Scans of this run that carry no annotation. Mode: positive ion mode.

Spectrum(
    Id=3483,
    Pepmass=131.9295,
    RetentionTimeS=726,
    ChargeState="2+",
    mz_values=np.array([90.903, 62.929, 121.966, 149.940, 108.914, 131.930, 126.924, 88.004, 97.009, 86.096]),
    intensity_values=np.array([100, 55, 45, 19, 18, 10, 5, 5, 3, 3])
)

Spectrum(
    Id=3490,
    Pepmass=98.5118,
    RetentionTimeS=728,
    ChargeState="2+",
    mz_values=np.array([87.004, 113.964, 131.974, 77.999, 96.009, 72.937, 108.958, 90.948, 57.045, 75.496]),
    intensity_values=np.array([100, 58, 21, 15, 14, 10, 8, 8, 6, 3])
)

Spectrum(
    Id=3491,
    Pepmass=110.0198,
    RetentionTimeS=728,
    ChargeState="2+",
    mz_values=np.array([87.004, 113.964, 96.009, 131.974, 77.999, 72.937, 87.506, 90.948, 86.506, 66.491]),
    intensity_values=np.array([100, 25, 17, 13, 8, 3, 2, 2, 2, 2])
)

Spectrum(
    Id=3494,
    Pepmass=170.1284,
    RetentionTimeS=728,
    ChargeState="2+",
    mz_values=np.array([152.071, 111.092, 134.060, 70.065, 170.129, 68.050, 59.061, 124.076, 112.076]),
    intensity_values=np.array([100, 28, 19, 4, 3, 2, 2, 1, 1])
)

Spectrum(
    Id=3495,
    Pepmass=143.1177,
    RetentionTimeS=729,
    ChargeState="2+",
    mz_values=np.array([143.118, 125.107, 71.060, 59.061, 96.081, 84.081, 102.091, 85.065, 150.969, 72.937]),
    intensity_values=np.array([100, 23, 6, 4, 3, 3, 3, 1, 1, 1])
)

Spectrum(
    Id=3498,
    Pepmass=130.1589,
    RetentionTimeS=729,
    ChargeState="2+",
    mz_values=np.array([130.159, 87.004, 74.096, 57.070, 89.060, 113.964, 96.009, 77.999, 131.974, 88.908]),
    intensity_values=np.array([100, 42, 20, 16, 8, 6, 6, 4, 4, 4])
)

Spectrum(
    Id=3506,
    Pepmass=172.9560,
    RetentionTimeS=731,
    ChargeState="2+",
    mz_values=np.array([149.940, 131.930, 90.903, 108.914, 167.951, 126.924]),
    intensity_values=np.array([100, 51, 47, 9, 6, 2])
)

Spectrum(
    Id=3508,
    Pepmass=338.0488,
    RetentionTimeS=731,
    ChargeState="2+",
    mz_values=np.array([111.092, 169.134, 58.065, 182.081, 127.123, 256.263, 183.084, 187.144, 71.037, 160.043]),
    intensity_values=np.array([100, 55, 49, 43, 25, 24, 24, 23, 23, 23])
)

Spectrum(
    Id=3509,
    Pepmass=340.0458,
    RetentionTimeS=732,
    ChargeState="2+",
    mz_values=np.array([57.070, 58.065, 71.037, 219.138, 140.143, 123.117, 95.086, 283.485, 73.034, 173.705]),
    intensity_values=np.array([100, 46, 41, 29, 29, 29, 26, 24, 24, 23])
)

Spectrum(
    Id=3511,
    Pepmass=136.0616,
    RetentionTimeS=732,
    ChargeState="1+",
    mz_values=np.array([136.062, 119.035]),
    intensity_values=np.array([100, 1])
)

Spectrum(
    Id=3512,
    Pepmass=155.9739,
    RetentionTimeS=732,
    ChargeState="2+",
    mz_values=np.array([132.958, 150.969, 111.984, 70.958, 72.937, 88.968, 155.974, 129.995, 90.948, 173.985]),
    intensity_values=np.array([100, 90, 38, 33, 10, 9, 8, 7, 6, 6])
)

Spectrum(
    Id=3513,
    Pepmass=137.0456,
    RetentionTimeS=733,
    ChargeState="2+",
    mz_values=np.array([137.046, 110.035, 119.035, 94.040]),
    intensity_values=np.array([100, 2, 1, 1])
)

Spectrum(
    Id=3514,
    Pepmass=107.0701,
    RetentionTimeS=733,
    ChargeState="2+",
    mz_values=np.array([89.060, 64.927, 79.054, 107.070, 115.013, 99.759, 63.044, 116.473, 93.492, 82.948]),
    intensity_values=np.array([100, 5, 5, 5, 3, 3, 3, 3, 3, 3])
)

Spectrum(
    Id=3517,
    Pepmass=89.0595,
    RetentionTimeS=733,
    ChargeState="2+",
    mz_values=np.array([87.004, 72.937, 90.948, 108.958, 96.009, 75.496, 74.998, 89.060, 77.999, 84.501]),
    intensity_values=np.array([100, 39, 39, 26, 19, 17, 13, 13, 9, 8])
)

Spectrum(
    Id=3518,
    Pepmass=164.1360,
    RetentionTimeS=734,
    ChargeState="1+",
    mz_values=np.array([113.964, 131.974, 72.937, 90.948, 99.948, 57.070, 108.958, 58.073, 90.063, 89.060]),
    intensity_values=np.array([100, 41, 23, 16, 6, 3, 2, 2, 2, 2])
)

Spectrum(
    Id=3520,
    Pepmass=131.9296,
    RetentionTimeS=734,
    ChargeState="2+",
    mz_values=np.array([90.903, 62.929, 121.966, 149.940, 108.914, 131.930, 88.004, 126.924, 97.009, 72.937]),
    intensity_values=np.array([100, 59, 49, 21, 20, 11, 5, 5, 3, 2])
)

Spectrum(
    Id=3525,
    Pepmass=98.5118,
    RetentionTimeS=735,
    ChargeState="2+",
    mz_values=np.array([87.004, 113.964, 131.974, 77.999, 96.009, 57.045, 72.937, 90.948, 108.958, 81.045]),
    intensity_values=np.array([100, 62, 18, 14, 14, 11, 11, 7, 7, 6])
)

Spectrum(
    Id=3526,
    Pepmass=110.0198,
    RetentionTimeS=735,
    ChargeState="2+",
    mz_values=np.array([87.004, 113.964, 96.009, 131.974, 77.999, 90.948, 72.937, 87.506, 86.506, 66.491]),
    intensity_values=np.array([100, 25, 16, 13, 8, 3, 3, 2, 2, 2])
)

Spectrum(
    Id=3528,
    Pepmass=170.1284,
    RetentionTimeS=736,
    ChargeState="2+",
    mz_values=np.array([152.070, 111.092, 134.060, 70.065, 170.129, 68.049, 59.061, 124.076, 112.076]),
    intensity_values=np.array([100, 42, 20, 7, 4, 3, 3, 2, 1])
)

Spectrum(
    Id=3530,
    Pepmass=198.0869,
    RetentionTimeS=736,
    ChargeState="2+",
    mz_values=np.array([138.066, 180.077, 198.087, 96.055, 156.077, 139.123, 150.969, 156.978, 111.984, 132.958]),
    intensity_values=np.array([100, 19, 11, 6, 5, 3, 2, 1, 1, 1])
)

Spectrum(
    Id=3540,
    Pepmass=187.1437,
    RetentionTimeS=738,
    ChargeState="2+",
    mz_values=np.array([187.144, 58.065, 141.151, 123.117, 88.021, 112.076, 124.125, 140.143, 83.085, 112.088]),
    intensity_values=np.array([100, 50, 10, 7, 7, 3, 2, 2, 2, 2])
)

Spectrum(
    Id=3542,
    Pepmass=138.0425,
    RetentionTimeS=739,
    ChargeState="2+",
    mz_values=np.array([138.043, 111.038, 120.038, 95.043, 82.065]),
    intensity_values=np.array([100, 5, 4, 3, 2])
)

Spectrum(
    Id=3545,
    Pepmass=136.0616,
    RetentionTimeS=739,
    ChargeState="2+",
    mz_values=np.array([136.062, 119.035]),
    intensity_values=np.array([100, 2])
)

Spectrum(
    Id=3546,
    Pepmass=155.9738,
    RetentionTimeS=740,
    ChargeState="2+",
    mz_values=np.array([150.969, 132.958, 111.984, 70.958, 72.937, 88.968, 129.995, 155.974, 173.985, 90.948]),
    intensity_values=np.array([100, 88, 35, 32, 11, 10, 9, 9, 7, 7])
)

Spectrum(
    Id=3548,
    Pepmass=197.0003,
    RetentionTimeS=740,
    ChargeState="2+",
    mz_values=np.array([150.969, 155.974, 111.984, 132.958, 173.985, 129.995, 70.958, 88.968, 114.947, 72.937]),
    intensity_values=np.array([100, 79, 74, 74, 68, 22, 15, 7, 4, 4])
)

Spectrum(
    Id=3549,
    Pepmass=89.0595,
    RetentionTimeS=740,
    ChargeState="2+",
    mz_values=np.array([87.004, 90.948, 72.937, 108.958, 75.496, 96.009, 89.060, 74.998, 77.999, 99.948]),
    intensity_values=np.array([100, 38, 35, 25, 16, 16, 13, 13, 10, 9])
)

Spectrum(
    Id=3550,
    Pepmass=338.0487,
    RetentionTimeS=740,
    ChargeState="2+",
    mz_values=np.array([58.065, 138.128, 112.076, 183.149, 123.117, 81.070, 82.065, 114.091, 169.133, 126.091]),
    intensity_values=np.array([100, 47, 21, 20, 13, 13, 11, 9, 7, 6])
)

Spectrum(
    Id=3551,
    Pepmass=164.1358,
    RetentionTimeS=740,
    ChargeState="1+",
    mz_values=np.array([113.964, 131.974, 72.937, 90.948, 99.948, 58.073, 57.070, 89.060, 90.063, 108.958]),
    intensity_values=np.array([100, 40, 25, 17, 6, 4, 4, 3, 3, 3])
)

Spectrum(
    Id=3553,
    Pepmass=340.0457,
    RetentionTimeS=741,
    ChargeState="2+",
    mz_values=np.array([58.065, 265.272, 81.070, 251.004, 69.070, 344.168, 349.065, 71.037, 272.098, 151.434]),
    intensity_values=np.array([100, 100, 63, 54, 50, 49, 47, 47, 47, 46])
)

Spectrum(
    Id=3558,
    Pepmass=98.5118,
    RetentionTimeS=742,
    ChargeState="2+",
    mz_values=np.array([87.004, 113.964, 131.974, 77.999, 96.009, 57.045, 72.937, 81.045, 90.948, 108.958]),
    intensity_values=np.array([100, 62, 22, 16, 12, 12, 10, 10, 9, 7])
)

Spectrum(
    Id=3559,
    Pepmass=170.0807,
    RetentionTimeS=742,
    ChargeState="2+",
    mz_values=np.array([152.070, 111.092, 134.060, 170.081, 70.065, 68.050, 59.061, 112.076, 124.076]),
    intensity_values=np.array([100, 66, 19, 17, 9, 4, 4, 2, 1])
)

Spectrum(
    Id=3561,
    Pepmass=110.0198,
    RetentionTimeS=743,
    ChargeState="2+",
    mz_values=np.array([87.004, 113.964, 96.009, 131.974, 77.999, 72.937, 90.948, 66.491, 87.506, 86.506]),
    intensity_values=np.array([100, 25, 18, 13, 8, 3, 3, 2, 2, 2])
)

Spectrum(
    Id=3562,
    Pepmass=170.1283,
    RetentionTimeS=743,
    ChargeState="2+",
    mz_values=np.array([152.070, 111.092, 134.060, 70.065, 170.129, 68.049, 59.061, 112.076, 124.076]),
    intensity_values=np.array([100, 63, 19, 10, 6, 5, 4, 3, 2])
)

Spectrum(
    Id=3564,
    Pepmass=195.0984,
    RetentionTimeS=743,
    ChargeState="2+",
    mz_values=np.array([148.973, 153.979, 130.963, 171.989, 109.989, 128.000, 68.962, 89.060, 59.061, 121.101]),
    intensity_values=np.array([100, 100, 90, 89, 84, 23, 20, 17, 17, 8])
)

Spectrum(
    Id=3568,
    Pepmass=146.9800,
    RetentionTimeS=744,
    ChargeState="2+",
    mz_values=np.array([123.964, 64.927, 105.954, 146.980, 82.938]),
    intensity_values=np.array([100, 17, 4, 2, 2])
)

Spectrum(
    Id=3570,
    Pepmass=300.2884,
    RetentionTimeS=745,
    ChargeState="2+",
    mz_values=np.array([282.279, 264.268, 252.268, 56.050, 95.085, 69.070, 81.070, 83.085, 67.054, 60.045]),
    intensity_values=np.array([100, 48, 36, 24, 19, 18, 17, 17, 16, 12])
)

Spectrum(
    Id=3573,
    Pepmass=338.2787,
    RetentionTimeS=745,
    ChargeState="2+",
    mz_values=np.array([58.065, 138.128, 112.076, 183.149, 81.070, 123.117, 82.065, 114.091, 99.092, 169.134]),
    intensity_values=np.array([100, 44, 25, 18, 14, 14, 10, 9, 6, 5])
)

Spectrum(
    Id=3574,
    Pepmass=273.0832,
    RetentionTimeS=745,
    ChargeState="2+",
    mz_values=np.array([58.065, 59.069, 124.120, 137.046, 123.117, 74.060, 81.070, 84.081, 141.147, 115.039]),
    intensity_values=np.array([100, 30, 22, 17, 14, 9, 7, 6, 6, 5])
)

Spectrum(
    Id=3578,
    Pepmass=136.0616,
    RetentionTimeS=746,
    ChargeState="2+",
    mz_values=np.array([136.062, 119.035]),
    intensity_values=np.array([100, 1])
)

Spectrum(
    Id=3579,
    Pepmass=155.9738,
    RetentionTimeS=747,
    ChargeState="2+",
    mz_values=np.array([150.969, 132.958, 111.984, 70.958, 88.968, 72.937, 155.974, 129.995, 173.985, 90.948]),
    intensity_values=np.array([100, 90, 36, 31, 11, 10, 9, 8, 6, 5])
)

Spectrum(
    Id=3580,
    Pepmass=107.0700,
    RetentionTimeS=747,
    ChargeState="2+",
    mz_values=np.array([89.060, 107.070, 63.044, 84.009, 108.873, 96.988, 72.069, 109.947, 124.983, 90.246]),
    intensity_values=np.array([100, 6, 6, 4, 4, 3, 3, 3, 3, 3])
)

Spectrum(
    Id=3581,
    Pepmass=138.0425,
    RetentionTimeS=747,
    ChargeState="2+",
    mz_values=np.array([138.043, 120.038, 111.038, 95.043, 110.035]),
    intensity_values=np.array([100, 5, 5, 3, 2])
)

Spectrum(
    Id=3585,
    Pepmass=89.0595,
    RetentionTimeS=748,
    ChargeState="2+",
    mz_values=np.array([87.004, 90.948, 72.937, 108.958, 96.009, 75.496, 89.060, 74.998, 77.999, 84.501]),
    intensity_values=np.array([100, 41, 35, 26, 20, 19, 18, 13, 9, 9])
)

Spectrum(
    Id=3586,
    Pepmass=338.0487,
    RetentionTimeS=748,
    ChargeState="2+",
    mz_values=np.array([58.065, 138.128, 112.076, 183.149, 123.117, 81.070, 114.091, 82.065, 126.091, 169.133]),
    intensity_values=np.array([100, 48, 25, 19, 15, 12, 11, 10, 7, 5])
)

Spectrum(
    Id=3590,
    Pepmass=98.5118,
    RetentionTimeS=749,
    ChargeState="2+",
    mz_values=np.array([87.004, 113.964, 131.974, 56.050, 96.009, 72.937, 90.948, 81.045, 58.065, 108.958]),
    intensity_values=np.array([100, 58, 26, 24, 22, 12, 9, 9, 7, 6])
)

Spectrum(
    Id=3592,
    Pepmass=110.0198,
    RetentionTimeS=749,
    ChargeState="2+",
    mz_values=np.array([87.004, 113.964, 96.009, 131.974, 77.999, 72.937, 87.506, 90.948, 86.506, 66.491]),
    intensity_values=np.array([100, 25, 18, 13, 9, 3, 3, 3, 2, 2])
)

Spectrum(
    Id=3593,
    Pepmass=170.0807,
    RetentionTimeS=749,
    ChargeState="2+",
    mz_values=np.array([152.070, 111.092, 134.060, 170.081, 70.065, 68.049, 59.061, 112.076, 124.076, 128.118]),
    intensity_values=np.array([100, 87, 20, 17, 13, 7, 6, 3, 2, 1])
)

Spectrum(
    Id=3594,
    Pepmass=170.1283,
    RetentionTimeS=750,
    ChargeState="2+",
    mz_values=np.array([152.070, 111.092, 134.060, 70.065, 170.129, 68.049, 59.061, 112.076, 124.076]),
    intensity_values=np.array([100, 91, 20, 13, 10, 7, 5, 3, 2])
)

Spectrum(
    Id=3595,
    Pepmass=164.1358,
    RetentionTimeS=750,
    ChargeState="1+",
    mz_values=np.array([113.964, 131.974, 72.937, 90.948, 99.948, 58.073, 89.060, 57.070, 90.063, 108.958]),
    intensity_values=np.array([100, 37, 25, 15, 5, 4, 4, 3, 2, 2])
)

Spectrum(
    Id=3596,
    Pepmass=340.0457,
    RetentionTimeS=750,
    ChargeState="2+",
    mz_values=np.array([58.065, 71.037, 326.198, 198.971, 139.131, 73.034, 81.070, 265.271, 187.344, 83.385]),
    intensity_values=np.array([100, 72, 54, 53, 45, 43, 42, 42, 41, 38])
)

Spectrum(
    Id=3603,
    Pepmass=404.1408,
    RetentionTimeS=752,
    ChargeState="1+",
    mz_values=np.array([136.062, 268.103, 129.018]),
    intensity_values=np.array([100, 6, 2])
)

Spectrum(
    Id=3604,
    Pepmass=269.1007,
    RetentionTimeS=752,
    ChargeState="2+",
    mz_values=np.array([136.062, 137.065, 137.059, 57.034, 85.028, 115.039, 55.018, 73.028, 133.049, 116.042]),
    intensity_values=np.array([100, 92, 29, 3, 2, 1, 1, 1, 1, 1])
)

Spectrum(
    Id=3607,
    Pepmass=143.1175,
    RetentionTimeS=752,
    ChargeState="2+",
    mz_values=np.array([143.118, 125.107, 71.060, 59.061, 84.081, 96.081, 102.091, 85.065, 125.071, 150.969]),
    intensity_values=np.array([100, 22, 6, 5, 4, 3, 2, 2, 1, 1])
)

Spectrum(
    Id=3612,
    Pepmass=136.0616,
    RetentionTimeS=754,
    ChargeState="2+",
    mz_values=np.array([136.062, 119.035, 91.054]),
    intensity_values=np.array([100, 1, 1])
)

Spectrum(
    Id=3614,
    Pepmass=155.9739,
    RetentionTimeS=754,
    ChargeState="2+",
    mz_values=np.array([150.969, 132.958, 111.984, 70.958, 88.968, 129.995, 72.937, 155.974, 90.948, 173.985]),
    intensity_values=np.array([100, 83, 35, 32, 12, 10, 9, 8, 7, 6])
)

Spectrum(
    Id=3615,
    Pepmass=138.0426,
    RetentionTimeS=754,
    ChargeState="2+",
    mz_values=np.array([138.043, 120.038, 95.043, 111.038]),
    intensity_values=np.array([100, 5, 4, 4])
)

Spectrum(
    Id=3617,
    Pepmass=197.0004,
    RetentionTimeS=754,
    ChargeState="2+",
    mz_values=np.array([150.969, 155.974, 111.984, 132.958, 173.985, 129.995, 70.958, 88.968, 113.964, 72.937]),
    intensity_values=np.array([100, 77, 71, 71, 64, 21, 15, 6, 3, 3])
)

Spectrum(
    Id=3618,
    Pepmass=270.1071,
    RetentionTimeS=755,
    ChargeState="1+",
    mz_values=np.array([136.062, 137.065, 138.068, 137.059, 138.062, 270.108, 57.034]),
    intensity_values=np.array([100, 34, 12, 11, 11, 3, 2])
)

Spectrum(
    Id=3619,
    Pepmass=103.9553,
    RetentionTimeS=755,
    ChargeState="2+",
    mz_values=np.array([62.929, 121.966]),
    intensity_values=np.array([100, 13])
)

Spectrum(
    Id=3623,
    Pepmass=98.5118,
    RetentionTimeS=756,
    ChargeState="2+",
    mz_values=np.array([87.004, 113.964, 131.974, 96.009, 56.050, 72.937, 57.045, 90.948, 108.958, 77.999]),
    intensity_values=np.array([100, 73, 30, 19, 18, 10, 10, 8, 8, 6])
)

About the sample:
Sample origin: Mus musculus
Mass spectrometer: Thermo Exactive Plus Orbitrap
Genotype: wild type
Material: bone marrow-derived macrophages
Time: 9 h
Treatment: cystine starvation plus LPS
Method: HILIC, positive mode
Run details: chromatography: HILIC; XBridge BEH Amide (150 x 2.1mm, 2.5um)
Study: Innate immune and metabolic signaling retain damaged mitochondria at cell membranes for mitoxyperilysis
